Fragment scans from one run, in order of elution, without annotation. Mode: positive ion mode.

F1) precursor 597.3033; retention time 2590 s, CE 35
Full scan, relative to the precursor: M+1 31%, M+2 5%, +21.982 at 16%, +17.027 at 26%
337.258 999
561.058 131
578.229 34
579.025 258

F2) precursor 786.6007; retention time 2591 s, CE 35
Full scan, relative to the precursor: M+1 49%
502.241 851
506.388 932
520.011 165
524.297 999
530.129 135
532.652 189
548.663 150
562.614 181
603.405 137
712.231 129
727.720 157
743.838 168
768.345 143
769.647 144

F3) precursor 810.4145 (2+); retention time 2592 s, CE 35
665.863 74
666.481 60
680.099 515
681.057 100
722.356 75
723.089 69
736.608 999
737.568 179
788.016 145
801.922 99
1065.433 79
1164.432 169
1165.478 106
1221.489 80

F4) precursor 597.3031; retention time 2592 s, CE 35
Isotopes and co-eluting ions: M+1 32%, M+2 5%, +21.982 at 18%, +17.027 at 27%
335.194 21
337.239 999
561.185 125
578.328 24
579.051 287

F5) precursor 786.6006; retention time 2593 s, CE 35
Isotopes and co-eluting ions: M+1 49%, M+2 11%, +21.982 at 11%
502.430 937
506.347 844
524.271 505
586.408 328
616.356 366
654.256 345
672.483 999
673.568 583
703.425 633
725.493 384
751.278 389
766.622 780
767.742 430
768.465 546

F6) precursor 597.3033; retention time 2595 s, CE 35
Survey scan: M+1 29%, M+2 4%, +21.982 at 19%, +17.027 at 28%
335.118 29
337.256 999
560.593 22
561.199 102
578.994 323

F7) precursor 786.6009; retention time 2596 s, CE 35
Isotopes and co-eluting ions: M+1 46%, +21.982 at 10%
502.566 634
503.558 400
506.373 730
523.745 347
524.452 999
525.583 411
549.231 579
672.724 992
752.173 446
766.296 559
767.312 636
768.132 644
769.239 636
776.375 380

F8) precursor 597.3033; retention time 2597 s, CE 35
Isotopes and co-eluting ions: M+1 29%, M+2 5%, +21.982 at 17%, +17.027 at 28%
335.027 31
337.289 999
561.107 123
578.486 41
579.124 271

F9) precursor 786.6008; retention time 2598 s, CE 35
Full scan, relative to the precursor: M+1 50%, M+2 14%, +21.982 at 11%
484.391 231
502.355 806
503.366 351
506.374 376
524.485 594
554.833 320
672.597 426
673.583 319
722.505 193
725.499 462
726.978 218
749.387 199
767.375 999
768.430 278

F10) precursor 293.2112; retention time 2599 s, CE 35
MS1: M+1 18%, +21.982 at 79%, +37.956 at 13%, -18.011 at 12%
219.196 21
257.266 26
275.167 999

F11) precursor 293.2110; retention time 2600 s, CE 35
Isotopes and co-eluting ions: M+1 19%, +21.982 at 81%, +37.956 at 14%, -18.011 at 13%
219.174 23
257.234 25
275.198 999

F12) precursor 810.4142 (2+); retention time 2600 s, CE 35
665.889 96
666.604 63
679.853 256
680.481 276
722.537 112
736.543 999
737.498 164
787.987 148
789.039 65
801.907 170
1065.447 67
1164.458 162
1165.494 102
1221.517 61

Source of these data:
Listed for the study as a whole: Jatropha curcas, blank sample
Mass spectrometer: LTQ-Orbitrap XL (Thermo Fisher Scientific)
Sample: tissue: fruit; organism: Jatropha curcas; isolate: KDRI2022_SE15_JC0001; dev stage: stage 1 (female flower-buds)
Data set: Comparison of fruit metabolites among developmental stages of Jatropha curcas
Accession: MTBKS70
